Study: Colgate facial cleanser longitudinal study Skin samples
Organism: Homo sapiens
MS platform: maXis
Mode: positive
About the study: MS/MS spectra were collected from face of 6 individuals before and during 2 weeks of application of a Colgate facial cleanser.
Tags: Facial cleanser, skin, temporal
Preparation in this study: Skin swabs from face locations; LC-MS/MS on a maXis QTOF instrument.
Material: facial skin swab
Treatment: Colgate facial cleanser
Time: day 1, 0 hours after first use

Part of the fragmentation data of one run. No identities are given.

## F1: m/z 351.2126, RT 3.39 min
167.059(37) | 179.027(30) | 222.076(30) | 261.194(28) | 275.021(31) | 293.173(55)
305.105(34) | 325.153(31) | 333.212(70) | 334.228(31) | 335.186(36) | 349.196(50)
349.273(29) | 351.213(1000)

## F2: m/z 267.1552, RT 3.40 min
164.084(157) | 165.052(149) | 187.108(199) | 188.122(141) | 191.106(189) | 193.119(77)
203.142(146) | 232.134(141) | 248.998(141) | 249.141(181) | 265.158(53) | 267.152(1000)

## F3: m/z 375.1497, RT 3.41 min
97.100(533) | 98.103(279) | 109.099(328) | 111.118(237) | 123.083(219) | 123.115(1000)
127.072(282) | 137.137(571) | 149.065(579) | 157.078(226) | 191.077(467) | 193.194(230)
219.107(244) | 287.183(240)

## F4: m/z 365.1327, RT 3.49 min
149.022(186) | 163.070(201) | 169.100(208) | 189.134(208) | 195.056(193) | 205.118(204)
250.148(186) | 275.213(226) | 301.149(259) | 319.144(226) | 329.153(212) | 347.180(296)
363.174(263) | 365.131(1000)

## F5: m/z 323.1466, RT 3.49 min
109.085(133) | 129.128(104) | 162.130(77) | 183.119(118) | 205.113(135) | 223.092(147)
247.241(75) | 265.253(143) | 283.259(145) | 289.177(98) | 303.178(112) | 317.203(91)
321.168(89) | 323.142(1000)

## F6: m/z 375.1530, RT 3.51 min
123.120(351) | 125.091(339) | 137.129(251) | 149.061(642) | 165.054(558) | 195.066(275)
197.114(247) | 219.106(1000) | 233.123(378) | 277.160(255) | 279.151(267) | 282.168(259)
311.173(271) | 373.129(629)

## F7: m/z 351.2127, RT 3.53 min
195.033(80) | 212.941(113) | 234.118(100) | 239.139(87) | 251.121(78) | 278.177(74)
291.216(65) | 293.149(66) | 304.161(77) | 334.205(94) | 335.169(78) | 349.127(115)
349.198(201) | 351.210(1000)

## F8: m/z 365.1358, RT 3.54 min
83.022(132) | 99.083(171) | 194.049(99) | 201.120(107) | 229.141(94) | 277.185(89)
299.134(125) | 307.147(90) | 311.225(92) | 333.212(92) | 341.163(97) | 357.154(95)
363.172(92) | 365.137(1000)

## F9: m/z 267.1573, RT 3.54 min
97.062(128) | 149.021(156) | 177.166(133) | 187.047(108) | 194.124(83) | 209.188(98)
227.198(75) | 249.110(153) | 249.213(55) | 265.142(161) | 267.155(1000)

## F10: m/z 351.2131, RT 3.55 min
99.042(88) | 123.039(78) | 147.115(69) | 159.124(106) | 181.031(94) | 222.121(78)
236.093(76) | 249.134(62) | 251.186(78) | 255.167(79) | 279.130(68) | 293.109(72)
349.009(65) | 351.212(1000)

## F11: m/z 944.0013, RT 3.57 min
109.063(171) | 163.047(173) | 164.110(137) | 193.127(201) | 219.146(132) | 254.088(188)
262.933(137) | 427.190(158) | 497.199(186) | 530.286(127) | 539.254(186) | 545.153(125)
809.258(127) | 943.992(1000)

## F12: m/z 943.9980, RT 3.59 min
163.042(107) | 200.101(122) | 212.082(162) | 248.077(127) | 270.116(129) | 271.102(109)
275.143(133) | 311.141(127) | 400.178(177) | 431.166(157) | 592.215(142) | 675.242(96)
941.335(100) | 943.988(1000)

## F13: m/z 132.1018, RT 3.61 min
113.961(173) | 132.099(1000)

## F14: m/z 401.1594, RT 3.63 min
102.043(232) | 167.072(646) | 213.104(276) | 215.072(251) | 217.089(1000) | 231.086(276)
249.037(248) | 262.148(257) | 330.114(270) | 331.111(298) | 383.141(426) | 384.147(442)
399.200(257) | 401.154(611)

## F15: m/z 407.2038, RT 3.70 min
118.048(82) | 123.077(57) | 126.099(90) | 135.076(57) | 156.024(73) | 195.140(82)
209.120(54) | 233.110(76) | 251.124(162) | 293.138(93) | 309.167(54) | 369.160(63)
405.221(96) | 407.202(1000)

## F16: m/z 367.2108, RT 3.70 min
97.101(349) | 107.090(253) | 117.089(643) | 125.057(370) | 171.114(274) | 175.135(390)
183.100(490) | 225.113(423) | 237.125(315) | 269.178(291) | 347.139(232) | 349.171(324)
365.144(864) | 365.191(1000)

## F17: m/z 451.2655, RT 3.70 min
157.101(150) | 167.106(150) | 177.117(167) | 204.098(198) | 239.089(152) | 291.146(215)
293.216(375) | 294.215(337) | 432.274(175) | 433.261(312) | 435.272(213) | 449.216(417)
449.248(600) | 451.265(1000)

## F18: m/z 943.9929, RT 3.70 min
97.061(77) | 136.077(86) | 298.180(82) | 404.164(80) | 427.318(82) | 449.153(94)
500.103(89) | 502.287(103) | 521.231(103) | 534.247(94) | 560.317(109) | 696.204(78)
853.424(107) | 943.996(1000)

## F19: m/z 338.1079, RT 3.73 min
129.069(111) | 226.053(209) | 247.080(134) | 265.139(173) | 265.285(160) | 276.160(176)
279.151(186) | 303.151(134) | 303.188(209) | 308.096(143) | 333.182(127) | 333.244(166)
336.171(218) | 338.107(1000)

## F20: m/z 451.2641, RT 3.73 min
127.075(130) | 149.098(122) | 160.090(134) | 163.075(159) | 198.151(153) | 212.134(155)
222.082(128) | 233.071(134) | 237.133(120) | 253.176(122) | 261.158(153) | 335.140(128)
449.244(157) | 451.269(1000)

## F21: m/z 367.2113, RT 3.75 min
117.091(207) | 139.077(219) | 166.093(173) | 191.153(190) | 195.141(153) | 263.153(168)
267.164(196) | 269.139(182) | 291.212(179) | 293.189(210) | 331.183(188) | 351.251(256)
365.135(1000) | 365.194(349)

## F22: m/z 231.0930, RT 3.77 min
84.960(83) | 90.062(70) | 153.052(84) | 169.102(94) | 171.055(72) | 187.003(21)
215.061(58) | 215.125(187) | 231.091(1000)

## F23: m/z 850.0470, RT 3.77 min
181.054(56) | 245.930(76) | 320.919(65) | 325.131(54) | 389.062(55) | 451.956(70)
460.974(59) | 489.196(81) | 543.960(113) | 675.976(108) | 807.997(1000) | 808.083(112)
809.001(392) | 850.048(298)

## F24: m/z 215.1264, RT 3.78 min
97.986(348) | 113.058(283) | 133.060(435) | 133.104(399) | 151.075(355) | 181.129(486)
197.116(1000)

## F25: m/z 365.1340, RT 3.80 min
147.116(119) | 151.072(119) | 167.076(151) | 179.063(193) | 187.109(108) | 199.145(104)
231.162(104) | 291.036(104) | 303.158(161) | 305.231(132) | 317.152(98) | 331.227(123)
363.179(151) | 365.133(1000)

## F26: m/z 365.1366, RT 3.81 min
99.084(149) | 156.080(145) | 165.088(149) | 179.070(138) | 201.023(115) | 283.104(117)
301.110(110) | 305.208(97) | 307.190(92) | 309.234(170) | 341.167(115) | 348.252(115)
363.180(138) | 365.136(1000)

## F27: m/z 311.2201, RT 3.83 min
125.096(244) | 127.111(192) | 151.114(254) | 155.106(252) | 165.125(198) | 189.077(198)
189.127(206) | 193.157(319) | 208.139(256) | 211.172(971) | 223.137(269) | 275.196(475)
293.214(829) | 311.218(1000)

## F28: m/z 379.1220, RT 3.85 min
127.071(773) | 149.131(813) | 150.102(627) | 151.151(973) | 167.070(867) | 193.160(760)
207.140(600) | 225.127(573) | 237.122(560) | 239.062(640) | 250.082(960) | 327.194(1000)
342.146(573) | 343.224(867)

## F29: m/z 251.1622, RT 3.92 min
109.063(97) | 116.074(112) | 173.110(41) | 179.154(83) | 233.152(222) | 251.159(1000)

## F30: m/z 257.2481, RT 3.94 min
139.074(203) | 159.084(185) | 179.107(123) | 181.157(357) | 181.845(176) | 193.081(211)
209.150(273) | 216.211(375) | 231.077(234) | 237.080(198) | 239.159(167) | 239.222(251)
245.130(181) | 257.244(1000)

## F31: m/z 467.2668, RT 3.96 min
133.086(601) | 137.056(480) | 143.111(561) | 149.057(716) | 165.098(651) | 193.139(504)
365.200(488) | 369.228(496) | 381.199(536) | 410.138(561) | 431.234(529) | 449.256(748)
465.247(943) | 465.278(1000)

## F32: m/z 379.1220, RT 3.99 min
102.052(226) | 143.107(156) | 152.071(259) | 163.111(180) | 218.117(159) | 273.071(156)
275.198(143) | 281.173(207) | 295.149(174) | 308.111(177) | 311.190(198) | 335.159(180)
368.129(226) | 379.121(1000)

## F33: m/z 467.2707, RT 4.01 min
136.120(79) | 139.047(131) | 181.131(118) | 223.131(89) | 227.109(93) | 229.140(158)
251.092(80) | 251.126(279) | 293.134(116) | 301.100(115) | 424.118(83) | 465.206(119)
465.242(274) | 467.265(1000)

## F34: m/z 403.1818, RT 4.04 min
97.100(519) | 109.104(414) | 123.043(1000) | 160.131(577) | 164.073(817) | 177.053(635)
201.111(539) | 262.110(500) | 284.150(481) | 291.116(404) | 309.206(356) | 324.202(442)
367.247(385) | 403.186(385)

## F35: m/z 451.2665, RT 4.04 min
165.089(159) | 173.117(111) | 193.117(130) | 209.070(151) | 246.147(124) | 311.214(155)
316.125(128) | 335.181(203) | 349.194(126) | 375.209(117) | 431.242(149) | 433.233(162)
449.241(331) | 451.268(1000)

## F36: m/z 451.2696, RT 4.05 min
123.083(176) | 228.129(219) | 245.156(172) | 249.146(198) | 261.100(174) | 311.222(187)
325.139(161) | 335.181(471) | 337.165(176) | 393.136(159) | 393.228(290) | 433.255(174)
449.247(344) | 451.266(1000)

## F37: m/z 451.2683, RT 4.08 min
155.120(228) | 167.076(202) | 167.114(291) | 175.114(199) | 207.132(234) | 261.179(174)
293.178(165) | 293.217(182) | 329.201(211) | 333.199(179) | 335.167(179) | 419.223(199)
449.246(584) | 451.270(1000)

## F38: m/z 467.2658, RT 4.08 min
109.061(272) | 137.061(253) | 153.071(329) | 156.076(258) | 161.093(272) | 179.071(582)
179.105(258) | 205.123(239) | 211.134(244) | 251.122(394) | 265.140(441) | 449.268(1000)
465.242(343) | 465.285(629)

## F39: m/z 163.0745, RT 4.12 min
105.031(105) | 106.034(177) | 107.052(81) | 163.073(1000)

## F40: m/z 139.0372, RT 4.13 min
98.985(227) | 121.028(162) | 139.037(1000)

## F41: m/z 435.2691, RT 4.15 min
99.075(101) | 104.074(123) | 151.042(108) | 193.073(115) | 199.108(108) | 211.127(118)
240.131(145) | 241.102(135) | 245.129(113) | 278.093(104) | 279.147(125) | 351.131(104)
433.254(219) | 435.269(1000)

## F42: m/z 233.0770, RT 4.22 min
167.947(206) | 233.077(1000)

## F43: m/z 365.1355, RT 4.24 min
99.044(719) | 101.033(500) | 164.074(500) | 166.080(521) | 167.064(1000) | 200.163(437)
230.065(417) | 241.104(636) | 242.197(709) | 306.143(656) | 319.101(500) | 327.163(573)
349.189(833) | 363.163(510)

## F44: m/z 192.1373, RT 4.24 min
191.115(241) | 191.177(250) | 192.104(218) | 192.137(1000)

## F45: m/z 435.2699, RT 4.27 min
97.098(199) | 155.104(166) | 171.097(251) | 181.049(281) | 225.203(174) | 227.087(202)
245.138(448) | 246.138(199) | 345.233(146) | 363.115(161) | 415.236(169) | 416.225(284)
433.253(665) | 435.266(1000)

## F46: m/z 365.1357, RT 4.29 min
137.054(112) | 155.107(100) | 177.092(133) | 182.095(141) | 198.088(89) | 201.091(95)
233.075(116) | 260.070(93) | 279.153(104) | 321.159(100) | 342.169(108) | 349.177(85)
363.185(212) | 365.134(1000)

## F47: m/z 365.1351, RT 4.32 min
99.043(676) | 125.091(676) | 167.066(662) | 183.097(933) | 198.078(703) | 205.112(851)
211.151(703) | 247.129(933) | 322.199(716) | 326.020(933) | 345.120(879) | 346.211(703)
347.178(703) | 349.203(1000)

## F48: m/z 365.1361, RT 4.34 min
165.126(113) | 167.073(417) | 191.063(147) | 202.088(139) | 227.169(121) | 264.151(126)
308.078(147) | 317.193(119) | 333.128(111) | 342.177(113) | 345.124(204) | 349.132(135)
363.154(121) | 365.137(1000)

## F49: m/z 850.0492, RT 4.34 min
159.119(79) | 167.073(143) | 175.029(62) | 236.964(65) | 284.123(69) | 329.102(62)
339.941(111) | 370.979(62) | 409.271(66) | 431.959(80) | 563.959(70) | 675.988(76)
808.001(1000) | 809.011(182)

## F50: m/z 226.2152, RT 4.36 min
105.067(104) | 109.062(51) | 125.095(82) | 151.113(72) | 169.152(36) | 181.048(86)
191.140(70) | 207.167(42) | 209.155(44) | 209.188(111) | 226.213(1000)

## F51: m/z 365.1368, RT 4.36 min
105.067(132) | 161.139(212) | 167.071(115) | 173.115(221) | 183.096(195) | 191.068(195)
195.222(181) | 223.131(198) | 252.160(198) | 265.141(112) | 281.175(143) | 327.194(195)
340.132(117) | 365.137(1000)

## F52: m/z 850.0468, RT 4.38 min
107.051(60) | 153.064(72) | 167.067(59) | 435.949(62) | 451.953(95) | 489.167(68)
552.970(81) | 557.354(62) | 563.976(63) | 675.975(128) | 793.240(60) | 807.999(1000)
809.007(251) | 850.045(361)

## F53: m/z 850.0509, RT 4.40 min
93.064(66) | 181.044(65) | 227.925(62) | 298.927(66) | 301.158(68) | 417.118(64)
451.944(65) | 451.978(62) | 563.969(141) | 675.981(179) | 808.003(1000) | 809.018(187)
810.017(62) | 850.048(434)

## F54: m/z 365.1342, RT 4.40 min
167.066(56) | 195.061(70) | 243.098(111) | 246.056(79) | 267.165(104) | 275.145(74)
300.200(122) | 305.152(90) | 345.144(126) | 347.212(142) | 347.265(47) | 363.183(72)
363.219(167) | 365.139(1000)

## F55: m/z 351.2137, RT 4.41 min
113.009(122) | 180.135(153) | 181.116(118) | 197.121(174) | 207.135(155) | 221.121(177)
223.141(92) | 237.161(99) | 259.202(94) | 293.252(89) | 298.192(136) | 334.215(169)
349.200(445) | 351.212(1000)

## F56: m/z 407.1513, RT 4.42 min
165.131(147) | 184.103(149) | 199.106(179) | 211.134(126) | 247.117(128) | 259.115(100)
267.065(104) | 267.200(94) | 281.221(140) | 288.200(100) | 349.304(112) | 351.245(94)
405.268(112) | 407.151(1000)

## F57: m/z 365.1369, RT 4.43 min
97.099(183) | 123.115(107) | 125.098(100) | 164.076(146) | 167.074(109) | 191.075(85)
195.099(107) | 307.133(196) | 319.032(113) | 326.150(109) | 339.219(220) | 363.184(28)
365.134(1000)

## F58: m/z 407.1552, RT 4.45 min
127.070(105) | 135.039(108) | 137.046(130) | 165.124(99) | 173.118(101) | 201.085(101)
221.157(88) | 223.119(116) | 231.156(94) | 265.136(94) | 315.133(88) | 387.220(98)
391.241(174) | 407.153(1000)

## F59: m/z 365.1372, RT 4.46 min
107.072(871) | 123.025(624) | 149.024(859) | 191.187(1000) | 204.110(565) | 231.175(777)
234.180(471) | 281.154(624) | 304.197(565) | 319.186(565) | 329.258(588) | 334.143(506)
363.175(706) | 363.265(906)

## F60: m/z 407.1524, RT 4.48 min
125.096(234) | 197.096(156) | 239.131(168) | 271.185(137) | 283.189(180) | 326.205(195)
365.158(199) | 371.226(254) | 372.244(152) | 373.214(188) | 383.099(156) | 389.263(148)
405.217(262) | 407.158(1000)

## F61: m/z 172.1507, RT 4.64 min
114.089(116) | 128.107(1000) | 143.121(57) | 168.134(315) | 169.145(158) | 170.155(194)
172.150(235)

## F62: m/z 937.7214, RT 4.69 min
240.230(1000) | 241.233(106) | 242.238(18) | 343.294(352) | 344.296(109) | 345.314(11)
685.581(270) | 686.582(145) | 687.586(40)

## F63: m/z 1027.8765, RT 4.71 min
98.064(29) | 191.071(41) | 202.127(32) | 205.092(29) | 240.229(1000) | 241.237(200)
242.242(101) | 343.293(542) | 344.301(190) | 534.313(35) | 685.582(296) | 686.598(138)
687.601(39) | 727.409(40)

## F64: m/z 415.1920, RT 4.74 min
119.984(93) | 240.237(202) | 245.115(73) | 280.163(73) | 327.119(88) | 333.136(404)
345.125(183) | 351.153(1000) | 352.150(121) | 353.150(142) | 369.166(335) | 379.240(73)
384.225(109) | 398.237(79)

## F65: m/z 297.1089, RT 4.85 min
96.083(115) | 108.089(143) | 142.938(122) | 167.143(106) | 168.145(94) | 171.120(149)
177.160(165) | 178.169(173) | 181.084(150) | 191.048(154) | 247.245(94) | 257.247(221)
280.231(115) | 297.109(1000)

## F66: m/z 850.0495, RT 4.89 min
227.921(55) | 245.941(54) | 299.169(53) | 319.935(32) | 321.145(120) | 323.136(33)
411.934(52) | 431.945(44) | 543.958(93) | 563.968(48) | 675.985(195) | 807.999(1000)
809.001(138) | 850.044(455)

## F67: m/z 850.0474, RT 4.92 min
228.915(79) | 236.960(68) | 299.165(586) | 299.923(35) | 300.174(91) | 301.156(45)
321.150(58) | 359.947(59) | 563.964(44) | 575.349(34) | 675.987(129) | 808.002(1000)
809.004(154) | 850.048(365)

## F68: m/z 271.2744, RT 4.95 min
85.064(267) | 104.065(212) | 140.081(289) | 141.114(168) | 175.101(271) | 182.170(275)
213.086(139) | 229.224(242) | 230.220(293) | 240.231(161) | 243.235(286) | 247.226(146)
254.244(139) | 271.271(1000)

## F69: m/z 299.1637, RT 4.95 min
85.100(81) | 95.088(103) | 157.183(122) | 179.140(55) | 183.095(77) | 219.212(69)
240.231(1000) | 241.229(86) | 257.246(152) | 258.241(59) | 279.234(70) | 281.207(124)
297.068(66) | 297.199(135)

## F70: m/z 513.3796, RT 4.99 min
85.099(138) | 113.134(101) | 125.099(93) | 154.093(106) | 155.178(693) | 156.181(116)
171.141(151) | 199.104(83) | 209.186(99) | 217.216(1000) | 219.135(88) | 237.143(136)
291.168(86) | 493.336(81)

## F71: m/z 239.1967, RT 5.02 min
121.100(67) | 160.116(81) | 163.116(20) | 175.152(126) | 211.173(39) | 239.198(1000)

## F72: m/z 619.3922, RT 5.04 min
165.056(70) | 287.943(69) | 297.184(114) | 305.220(146) | 306.217(74) | 327.194(493)
328.208(91) | 329.953(88) | 333.949(72) | 340.204(96) | 345.207(1000) | 393.976(170)
477.986(82) | 540.002(111)

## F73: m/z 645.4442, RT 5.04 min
97.100(162) | 99.121(172) | 113.129(159) | 179.072(187) | 207.104(199) | 221.116(387)
235.134(235) | 245.138(187) | 249.144(384) | 305.215(1000) | 306.214(236) | 327.205(148)
349.113(124) | 503.294(129)

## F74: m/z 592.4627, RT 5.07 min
97.102(39) | 197.198(25) | 250.259(49) | 260.233(38) | 263.247(49) | 279.248(29)
280.262(292) | 281.268(38) | 298.277(206) | 299.279(30) | 316.282(1000) | 317.291(248)
318.287(34) | 415.242(25)

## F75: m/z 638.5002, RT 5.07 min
191.108(77) | 208.146(35) | 230.086(47) | 250.246(48) | 278.246(73) | 280.260(527)
281.267(94) | 298.273(180) | 316.246(40) | 316.283(1000) | 317.287(268) | 318.284(67)
329.179(36) | 635.294(48)

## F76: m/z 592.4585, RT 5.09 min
191.072(31) | 197.129(28) | 197.191(54) | 229.155(27) | 250.251(27) | 262.254(32)
280.263(359) | 281.266(93) | 298.270(139) | 299.162(110) | 316.285(1000) | 317.286(255)
351.151(50) | 495.301(27)

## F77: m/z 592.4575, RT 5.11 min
189.126(87) | 232.138(87) | 251.257(117) | 277.218(83) | 280.259(211) | 281.264(83)
298.278(136) | 299.165(390) | 299.263(81) | 300.169(130) | 316.284(1000) | 317.203(107)
333.154(122) | 351.158(85)

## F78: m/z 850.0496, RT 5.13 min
232.922(33) | 248.914(35) | 299.164(1000) | 300.169(139) | 320.917(39) | 451.949(35)
543.964(45) | 563.976(40) | 575.339(32) | 675.978(134) | 808.003(827) | 809.005(118)
810.003(28) | 850.042(235)

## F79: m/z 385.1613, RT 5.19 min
91.052(149) | 125.100(142) | 131.072(202) | 139.078(138) | 151.095(917) | 152.099(133)
222.088(147) | 246.141(117) | 263.164(177) | 305.269(1000) | 355.196(119) | 367.254(126)
368.258(181) | 369.241(122)

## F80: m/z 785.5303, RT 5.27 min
268.263(1000) | 269.264(196) | 371.325(909) | 372.328(170) | 373.330(19) | 595.344(11)

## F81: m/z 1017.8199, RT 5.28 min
268.263(1000) | 269.265(198) | 270.264(17) | 327.335(12) | 371.326(461) | 372.328(75)
373.335(11) | 393.302(10) | 741.647(420) | 742.654(178) | 743.652(55)

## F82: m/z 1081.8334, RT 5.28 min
268.263(1000) | 269.008(13) | 269.266(180) | 270.265(30) | 371.326(692) | 372.329(168)
373.330(20) | 374.373(11) | 393.307(21) | 741.643(337) | 742.650(155) | 743.660(74)
744.643(12) | 755.473(11)

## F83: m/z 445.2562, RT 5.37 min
141.126(26) | 151.095(200) | 152.100(39) | 169.089(27) | 195.123(26) | 305.268(1000)
306.272(216) | 307.274(26) | 349.288(71) | 351.148(31) | 366.324(33) | 379.179(32)
380.180(37) | 397.198(28)

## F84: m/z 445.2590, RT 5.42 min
89.057(67) | 132.103(61) | 151.098(163) | 195.125(140) | 229.008(38) | 305.269(1000)
306.271(183) | 307.287(50) | 316.132(40) | 349.297(105) | 350.292(43) | 366.317(59)
385.231(58) | 443.279(44)

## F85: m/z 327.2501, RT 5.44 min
105.032(136) | 113.057(55) | 127.074(41) | 203.104(51) | 224.130(43) | 227.157(46)
285.289(75) | 293.228(47) | 309.247(64) | 327.249(1000)

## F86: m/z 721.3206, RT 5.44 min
318.297(21) | 327.249(1000) | 328.254(154) | 329.255(39) | 337.103(62) | 337.258(11)
338.105(17) | 405.257(13) | 407.207(676) | 407.272(10) | 408.211(103) | 409.211(36)

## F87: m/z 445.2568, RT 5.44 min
132.101(115) | 133.090(46) | 151.095(108) | 152.100(41) | 195.123(40) | 199.201(34)
305.267(1000) | 306.270(177) | 337.103(32) | 349.294(32) | 350.303(46) | 379.178(42)
385.242(45) | 443.348(36)

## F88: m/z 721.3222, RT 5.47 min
123.044(11) | 305.265(17) | 318.296(26) | 327.250(1000) | 328.253(288) | 329.254(24)
337.107(72) | 338.105(24) | 407.207(690) | 408.209(131) | 409.204(27) | 523.319(11)

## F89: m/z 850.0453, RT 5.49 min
327.250(438) | 339.938(87) | 371.273(251) | 407.208(327) | 408.218(80) | 411.937(79)
451.228(227) | 465.240(110) | 467.201(104) | 563.967(100) | 675.975(348) | 807.997(1000)
809.000(283) | 850.049(542)

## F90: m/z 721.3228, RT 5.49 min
148.065(22) | 268.262(20) | 287.204(19) | 293.217(31) | 313.319(56) | 318.299(79)
322.294(26) | 327.249(1000) | 328.252(210) | 337.103(81) | 407.205(556) | 408.212(126)
409.211(67) | 536.337(22)

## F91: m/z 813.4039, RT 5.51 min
327.250(489) | 328.250(89) | 329.251(28) | 407.212(29) | 408.206(11) | 410.201(12)
415.301(14) | 429.188(1000) | 430.191(171) | 431.188(56) | 432.191(12) | 733.449(272)
734.449(77) | 735.458(39)
